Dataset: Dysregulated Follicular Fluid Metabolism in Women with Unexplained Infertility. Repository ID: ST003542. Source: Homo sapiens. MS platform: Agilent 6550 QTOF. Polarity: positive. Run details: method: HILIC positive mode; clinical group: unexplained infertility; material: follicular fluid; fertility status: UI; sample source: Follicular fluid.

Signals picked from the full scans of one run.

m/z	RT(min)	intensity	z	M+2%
206.100	7.88	2.3e3	-	-
537.530	7.88	2.1e3	-	-
319.033	7.88	1.9e3	-	-
144.109	7.88	1.7e3	-	-
245.054	7.93	8.7e3	-	-
280.136	7.93	6.9e3	-	-
242.282	7.93	5.7e3	-	-
403.024	7.93	4.6e3	-	-
204.121	7.93	4.1e3	-	-
367.165	7.93	4.1e3	-	-
454.118	7.93	3.1e3	-	-
218.085	7.93	3.0e3	-	-
663.448	7.93	2.9e3	-	-
555.209	7.93	2.4e3	-	-
260.110	7.93	2.4e3	-	-
131.088	7.93	2.1e3	-	-
457.118	7.93	1.7e3	-	-
251.074	7.93	1.5e3	-	-
138.063	7.93	1.3e3	-	-
134.060	8.00	6.8e3	-	-
413.100	8.00	6.3e3	-	-
228.085	8.00	4.8e3	-	-
250.077	8.00	4.4e3	-	-
194.080	8.00	3.9e3	-	-
245.111	8.00	3.7e3	-	-
106.064	8.00	3.6e3	-	-
210.076	8.00	3.4e3	-	-
227.098	8.00	3.2e3	-	-
164.069	8.00	3.2e3	-	-
125.070	8.00	2.8e3	-	-
115.085	8.00	2.8e3	-	-
180.066	8.00	2.8e3	-	-
136.075	8.00	2.6e3	-	-
281.029	8.00	2.3e3	-	-
146.059	8.00	2.3e3	-	-
529.183	8.00	2.2e3	-	-
353.089	8.00	2.2e3	-	-
193.095	8.00	2.0e3	-	-
100.076	8.00	1.9e3	-	-
317.112	8.00	1.4e3	-	-
226.070	8.05	6.4e3	-	-
144.064	8.05	3.3e3	-	-
162.073	8.05	3.1e3	-	-
171.149	8.05	2.9e3	-	-
219.084	8.05	2.6e3	-	-
154.048	8.05	2.2e3	-	-
307.112	8.05	2.2e3	-	-
491.076	8.05	1.9e3	-	-
522.982	8.05	1.7e3	-	-
126.054	8.05	1.5e3	-	-
174.080	8.05	1.4e3	-	-
142.048	8.05	1.4e3	-	-
527.154	8.10	5.7e3	-	-
276.142	8.10	3.5e3	-	-
186.074	8.10	2.8e3	-	-
177.122	8.10	2.7e3	-	-
260.072	8.10	2.6e3	-	-
201.099	8.10	2.4e3	-	-
182.083	8.10	2.2e3	-	-
127.038	8.10	1.5e3	-	-
256.127	8.17	2.5e3	-	-
197.099	8.17	2.2e3	-	-
219.100	8.17	1.9e3	-	-
273.141	8.22	7.3e3	-	-
120.079	8.22	6.6e3	-	-
331.144	8.22	6.2e3	-	-
133.060	8.22	1.8e3	-	-
211.105	8.22	1.7e3	-	-
268.100	8.28	6.5e3	-	-
224.076	8.28	5.9e3	-	-
211.069	8.28	5.9e3	-	-
232.079	8.28	5.4e3	-	-
133.096	8.28	4.5e3	-	-
254.109	8.28	3.3e3	-	-
233.083	8.28	2.4e3	-	-
106.049	8.28	1.6e3	-	-
353.126	8.28	1.6e3	-	-
172.058	8.28	1.3e3	-	-
417.009	8.28	1.2e3	-	-
302.068	8.28	1.2e3	-	-
196.059	8.28	1.2e3	-	-
103.054	8.28	1.1e3	-	-
423.107	8.35	7.6e3	1	-
102.054	8.35	5.3e3	-	-
302.131	8.35	1.9e3	-	-
251.072	8.35	1.7e3	-	-
285.126	8.35	1.3e3	-	-
230.103	8.35	1.1e3	-	-
364.107	8.35	1.0e3	-	-
307.165	8.35	7.5e2	-	-
361.091	8.40	7.9e3	-	-
382.033	8.40	7.0e3	-	-
281.148	8.40	6.2e3	-	-
101.070	8.40	6.1e3	-	-
172.106	8.40	5.1e3	-	-
173.090	8.40	4.5e3	-	-
129.064	8.40	3.1e3	-	-
155.079	8.40	3.1e3	-	-
365.104	8.40	2.9e3	-	-
501.990	8.40	2.4e3	-	-
120.044	8.40	2.2e3	-	-
222.083	8.40	2.0e3	-	-
138.055	8.40	1.9e3	-	-
152.070	8.40	1.7e3	-	-
139.085	8.40	1.7e3	-	-
347.094	8.40	1.6e3	-	-
317.127	8.40	1.6e3	-	-
360.095	8.40	1.6e3	-	-
146.080	8.40	1.2e3	-	-
405.098	8.40	1.2e3	-	-
137.070	8.40	1.0e3	-	-
277.137	8.46	8.0e3	-	-
114.101	8.46	7.1e3	-	-
112.085	8.46	5.7e3	-	-
257.158	8.46	5.2e3	-	-
259.126	8.46	3.3e3	-	-
441.143	8.46	3.1e3	-	-
359.150	8.46	2.0e3	-	-
234.129	8.46	1.6e3	-	-
418.154	8.46	1.5e3	-	-
228.098	8.46	1.5e3	-	-
486.183	8.46	1.4e3	-	-
155.049	8.46	8.3e2	-	-
334.144	8.46	7.8e2	-	-
206.065	8.46	7.7e2	-	-
168.111	8.52	1.3e3	-	-
340.996	8.52	1.2e3	-	-
267.133	8.52	1.0e3	-	-
101.004	8.52	1.0e3	-	-
713.060	8.52	8.3e2	-	-
324.089	8.58	4.2e3	-	-
162.071	8.58	2.4e3	-	-
127.047	8.58	1.5e3	-	-
462.153	8.64	5.7e3	1	-
404.150	8.64	5.3e3	1	-
116.033	8.64	4.4e3	-	-
128.069	8.64	4.0e3	-	-
357.130	8.64	3.8e3	-	-
402.065	8.64	3.3e3	1	-
258.071	8.64	2.4e3	-	-
174.110	8.64	2.1e3	-	-
384.055	8.64	1.5e3	-	-
348.125	8.64	1.5e3	-	-
313.271	8.64	1.5e3	-	-
403.155	8.64	1.4e3	-	-
172.096	8.64	1.4e3	-	-
424.048	8.64	1.0e3	-	-
113.058	8.64	9.3e2	-	-
401.069	8.64	9.0e2	-	-
306.080	8.64	7.9e2	-	-
178.122	8.64	7.4e2	-	-
198.089	8.71	5.4e3	-	-
285.082	8.71	2.3e3	-	-
247.137	8.71	1.7e3	-	-
386.141	8.71	1.7e3	-	-
112.111	8.71	1.4e3	-	-
461.157	8.71	1.3e3	-	-
482.739	8.71	9.0e2	-	-
331.282	8.71	7.1e2	-	-
186.910	8.76	2.0e3	-	-
245.091	8.76	1.7e3	-	-
142.085	8.76	1.7e3	-	-
338.803	8.76	1.1e3	-	-
174.062	8.76	8.0e2	-	-
457.199	8.83	6.8e3	-	-
166.085	8.83	3.6e3	-	-
182.084	8.83	2.6e3	-	-
349.133	8.83	1.2e3	-	-
398.757	8.83	1.1e3	-	-
280.837	8.83	1.1e3	-	-
380.045	8.83	9.3e2	-	-
120.994	8.83	7.1e2	-	-
267.107	8.91	3.0e3	-	-
152.049	8.91	1.8e3	-	-
127.021	8.91	1.1e3	-	-
341.302	8.91	1.0e3	-	-
282.834	8.91	9.9e2	-	-
396.760	8.91	9.6e2	-	-
711.064	8.91	9.3e2	-	-
245.120	8.91	8.7e2	-	-
195.099	8.91	7.9e2	-	-
344.159	8.91	7.1e2	-	-
152.078	8.96	4.6e3	-	-
278.120	8.96	3.7e3	-	-
396.083	8.96	2.6e3	-	-
270.142	8.96	2.3e3	-	-
150.057	8.96	1.9e3	-	-
222.886	8.96	1.9e3	-	-
184.070	8.96	1.8e3	-	-
219.025	8.96	1.3e3	-	-
153.052	8.96	1.2e3	-	-
538.182	8.96	1.2e3	-	-
400.798	8.96	1.1e3	-	-
176.037	8.96	1.1e3	-	-
236.926	8.96	1.0e3	-	-
416.767	8.96	8.8e2	-	-
340.109	9.02	4.0e3	-	-
422.108	9.02	2.5e3	-	-
170.059	9.02	2.4e3	-	-
252.131	9.02	1.6e3	-	-
321.159	9.02	1.5e3	-	-
335.155	9.02	1.2e3	-	-
292.120	9.02	1.2e3	-	-
258.852	9.02	1.0e3	-	-
107.059	9.02	9.5e2	-	-
406.153	9.02	8.0e2	-	-
446.049	9.02	7.8e2	-	-
284.992	9.09	8.3e3	-	-
306.974	9.09	6.4e3	-	-
471.214	9.09	5.3e3	-	-
151.982	9.09	3.8e3	-	-
426.931	9.09	3.6e3	-	-
381.294	9.09	2.4e3	-	-
114.107	9.09	2.3e3	-	-
362.093	9.09	2.0e3	-	-
120.011	9.09	2.0e3	-	-
404.948	9.09	1.8e3	-	-
277.098	9.09	1.6e3	-	-
546.887	9.09	1.5e3	-	-
265.003	9.09	1.4e3	-	-
210.132	9.09	1.2e3	-	-
317.113	9.09	9.5e2	-	-
432.149	9.09	9.3e2	-	-
169.095	9.09	8.0e2	-	-
511.286	9.09	7.9e2	-	-
242.282	9.15	4.3e3	-	-
353.263	9.15	2.5e3	-	-
189.057	9.15	1.3e3	-	-
339.179	9.15	1.1e3	-	-
191.037	9.15	1.1e3	-	-
143.051	9.15	1.1e3	-	-
359.005	9.15	9.9e2	-	-
260.852	9.15	8.7e2	-	-
291.066	9.15	8.4e2	-	-
252.035	9.15	7.8e2	-	-
640.363	9.22	2.6e3	-	-
327.250	9.22	1.5e3	-	-
255.033	9.22	1.5e3	-	-
339.342	9.22	1.0e3	-	-
355.280	9.22	9.5e2	-	-
325.178	9.22	8.7e2	-	-
202.225	9.22	8.6e2	-	-
493.345	9.22	7.5e2	-	-
638.348	9.29	2.0e3	-	-
618.378	9.29	1.6e3	-	-
429.118	9.29	8.3e2	-	-
108.080	9.29	7.8e2	-	-
187.105	9.36	3.9e3	-	-
168.075	9.36	3.3e3	-	-
616.363	9.36	1.7e3	-	-
314.036	9.36	1.0e3	-	-
243.285	9.36	8.9e2	-	-
516.420	9.36	8.7e2	-	-
410.210	9.36	7.8e2	-	-
288.858	9.42	2.4e3	-	-
426.823	9.42	1.7e3	-	-
364.825	9.42	1.6e3	-	-
340.798	9.42	1.4e3	-	-
144.078	9.42	1.2e3	-	-
299.147	9.42	9.8e2	-	-
570.453	9.42	9.7e2	-	-
482.739	9.42	9.4e2	-	-
392.740	9.42	9.1e2	-	-
402.796	9.42	9.0e2	-	-
772.608	9.42	9.0e2	-	-
253.162	9.42	8.7e2	-	-
218.050	9.42	8.3e2	-	-
188.069	9.51	3.8e3	-	-
247.164	9.51	1.2e3	-	-
305.067	9.51	1.1e3	-	-
382.198	9.51	1.1e3	-	-
206.065	9.51	1.0e3	-	-
492.245	9.51	9.8e2	-	-
160.131	9.51	9.6e2	-	-
348.191	9.51	9.1e2	-	-
311.195	9.51	8.0e2	-	-
904.685	9.51	7.8e2	-	-
380.182	9.56	3.6e3	-	-
362.170	9.56	2.1e3	-	-
391.280	9.56	1.4e3	-	-
114.064	9.56	1.3e3	-	-
330.188	9.56	1.3e3	-	-
335.180	9.56	1.3e3	-	-
488.390	9.56	1.2e3	-	-
299.144	9.56	1.2e3	-	-
174.085	9.56	1.1e3	-	-
118.997	9.56	1.1e3	-	-
424.780	9.56	9.8e2	-	-
394.199	9.56	9.0e2	-	-
816.634	9.56	8.8e2	-	-
456.715	9.56	8.7e2	-	-
396.765	9.56	8.0e2	-	-
860.657	9.56	8.0e2	-	-
140.069	9.56	7.5e2	-	-
347.139	9.56	7.5e2	-	-
728.580	9.56	7.1e2	-	-
338.338	9.64	4.1e3	-	-
419.312	9.64	2.7e3	1	-
229.096	9.64	1.7e3	-	-
277.119	9.64	1.5e3	-	-
226.109	9.64	1.3e3	-	-
403.197	9.64	1.2e3	-	-
339.192	9.64	1.0e3	-	-
335.175	9.64	1.0e3	-	-
253.083	9.64	1.0e3	-	-
462.800	9.64	9.6e2	-	-
231.080	9.64	8.5e2	-	-
132.063	9.69	3.7e3	-	-
205.089	9.69	2.1e3	-	-
334.783	9.69	8.8e2	-	-
474.726	9.69	7.9e2	-	-
365.218	9.69	7.0e2	-	-
318.188	9.79	7.0e3	1	-
342.842	9.79	2.5e3	-	-
320.858	9.79	1.3e3	-	-
422.783	9.79	1.1e3	-	-
254.140	9.79	1.1e3	-	-
219.026	9.79	1.1e3	-	-
296.812	9.79	1.1e3	-	-
174.063	9.79	1.1e3	-	-
332.786	9.79	9.9e2	-	-
344.838	9.79	9.2e2	-	-
480.749	9.79	9.0e2	-	-
175.040	9.84	2.1e3	-	-
524.798	9.84	2.0e3	-	-
161.025	9.84	2.0e3	-	-
132.993	9.84	1.5e3	-	-
151.004	9.84	1.3e3	-	-
484.781	9.84	1.2e3	-	-
277.062	9.84	1.1e3	-	-
133.011	9.84	8.9e2	-	-
149.059	9.84	7.4e2	-	-
180.902	9.92	2.3e3	-	-
620.295	9.92	1.4e3	-	-
194.051	9.92	1.0e3	-	-
308.088	9.92	8.9e2	-	-
419.971	9.92	8.3e2	-	-
277.141	9.92	7.0e2	-	-
284.886	9.97	3.8e3	-	-
294.152	9.97	3.6e3	-	-
165.055	9.97	1.6e3	-	-
132.100	9.97	1.3e3	-	-
285.129	9.97	1.2e3	-	-
341.302	9.97	8.4e2	-	-
198.089	10.06	2.2e3	-	-
143.032	10.06	2.0e3	-	-
416.767	10.06	1.4e3	-	-
282.838	10.06	1.2e3	-	-
256.261	10.06	1.1e3	-	-
313.271	10.06	1.0e3	-	-
148.052	10.06	1.0e3	-	-
127.038	10.06	9.7e2	-	-
215.002	10.06	8.7e2	-	-
180.082	10.06	8.0e2	-	-
271.101	10.11	4.3e3	-	-
179.056	10.11	3.8e3	-	-
216.870	10.11	1.9e3	-	-
306.867	10.11	1.8e3	-	-
158.949	10.11	1.2e3	-	-
276.825	10.11	1.1e3	-	-
446.049	10.11	9.2e2	-	-
145.030	10.20	3.1e3	-	-
314.037	10.20	1.1e3	-	-
713.061	10.20	9.5e2	-	-
136.929	10.20	8.8e2	-	-
356.165	10.20	8.2e2	-	-
107.015	10.20	7.9e2	-	-
382.862	10.25	6.6e3	-	-
237.024	10.25	5.7e3	-	-
176.960	10.25	3.3e3	-	-
171.046	10.25	3.1e3	-	-
424.089	10.25	2.4e3	-	-
129.035	10.25	2.2e3	-	-
711.064	10.25	1.0e3	-	-
238.855	10.25	9.5e2	-	-
195.056	10.25	8.3e2	-	-
230.102	10.25	7.9e2	-	-
163.041	10.32	5.8e3	-	-
420.811	10.32	2.3e3	-	-
336.827	10.32	1.9e3	-	-
300.853	10.32	1.6e3	-	-
546.779	10.32	1.1e3	-	-
226.110	10.32	9.6e2	-	-
218.866	10.32	9.1e2	-	-
266.876	10.32	8.4e2	-	-
120.994	10.32	7.9e2	-	-
404.843	10.38	4.0e3	-	-
200.072	10.38	2.7e3	-	-
576.104	10.38	2.1e3	1	-
274.828	10.38	2.0e3	-	-
540.766	10.38	1.9e3	-	-
442.793	10.38	1.3e3	-	-
316.172	10.38	1.3e3	-	-
143.052	10.38	1.1e3	-	-
562.748	10.38	1.0e3	-	-
147.046	10.46	7.0e3	-	-
136.011	10.46	6.5e3	-	-
262.904	10.46	5.3e3	-	-
115.020	10.46	3.0e3	-	-
103.020	10.46	2.5e3	-	-
